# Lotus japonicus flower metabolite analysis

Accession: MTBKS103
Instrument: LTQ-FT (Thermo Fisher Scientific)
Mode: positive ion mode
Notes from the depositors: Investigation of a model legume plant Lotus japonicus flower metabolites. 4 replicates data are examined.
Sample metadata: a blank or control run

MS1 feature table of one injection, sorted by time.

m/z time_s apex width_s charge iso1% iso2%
373.263 2794 3.3e3 5 - - -
392.288 2802 3.1e3 11 - - -
437.346 2806 3.0e3 5 - - -
239.149 2809 2.2e3 7 - - -
283.175 2815 3.0e3 5 - - -
252.213 2816 2.7e3 4 - - -
295.262 2820 3.6e3 30 - - -
432.281 2820 2.1e3 7 - - -
283.175 2821 2.6e3 4 - - -
241.184 2826 3.0e3 6 - - -
392.288 2826 2.1e3 5 - - -
295.262 2829 3.5e3 4 - - -
296.271 2831 3.3e3 16 - - -
239.149 2832 3.7e3 8 - - -
283.175 2832 3.5e3 10 - - -
373.263 2833 3.1e3 4 - - -
392.287 2835 3.7e3 6 - - -
323.298 2845 2.3e3 5 - - -
296.271 2850 4.0e3 13 - - -
437.346 2852 3.7e3 25 - - -
238.201 2853 1.9e3 5 - - -
306.264 2859 3.4e3 5 - - -
295.262 2863 3.4e3 20 - - -
296.270 2865 3.9e3 8 - - -
437.346 2871 3.2e3 8 - - -
323.298 2871 2.7e3 7 - - -
241.184 2876 2.9e3 6 - - -
283.175 2881 3.5e3 20 - - -
301.205 2882 2.5e3 4 - - -
437.346 2884 2.5e3 4 - - -
373.263 2889 2.5e3 8 - - -
295.262 2891 3.6e3 5 - - -
295.262 2899 3.0e3 4 - - -
306.264 2902 2.7e3 6 - - -
283.175 2902 2.5e3 5 - - -
437.346 2905 3.1e3 13 - - -
296.271 2906 3.4e3 32 - - -
306.264 2906 3.2e3 6 - - -
239.149 2917 3.0e3 5 - - -
306.264 2920 2.9e3 7 - - -
296.270 2927 2.9e3 6 - - -
283.175 2928 3.9e3 4 - - -
345.231 2928 2.3e3 7 - - -
432.281 2929 3.1e3 4 - - -
241.184 2932 2.8e3 5 - - -
239.149 2933 2.7e3 4 - - -
324.207 2934 2.6e3 4 - - -
432.281 2940 2.7e3 7 - - -
373.263 2940 2.6e3 16 - - -
345.231 2942 2.2e3 4 - - -
392.287 2943 2.4e3 5 - - -
306.264 2950 3.5e3 10 - - -
241.184 2951 2.7e3 4 - - -
373.262 2954 2.6e3 8 - - -
296.271 2954 2.5e3 4 - - -
296.269 2961 2.4e3 6 - - -
460.311 2962 2.8e3 3 - - -
295.262 2962 3.5e3 10 - - -
611.184 2964 2.8e3 4 - - -
437.346 2966 2.9e3 23 - - -
296.271 2967 3.4e3 6 - - -
239.149 2971 3.8e3 4 - - -
296.271 2973 3.0e3 4 - - -
373.263 2976 2.8e3 8 - - -
295.262 2981 3.7e3 29 - - -
241.184 2981 3.4e3 4 - - -
296.271 2992 3.4e3 7 - - -
345.231 2992 3.0e3 4 - - -
611.184 2993 2.3e3 6 - - -
272.191 2995 2.4e3 4 - - -
323.299 2995 1.8e3 7 - - -
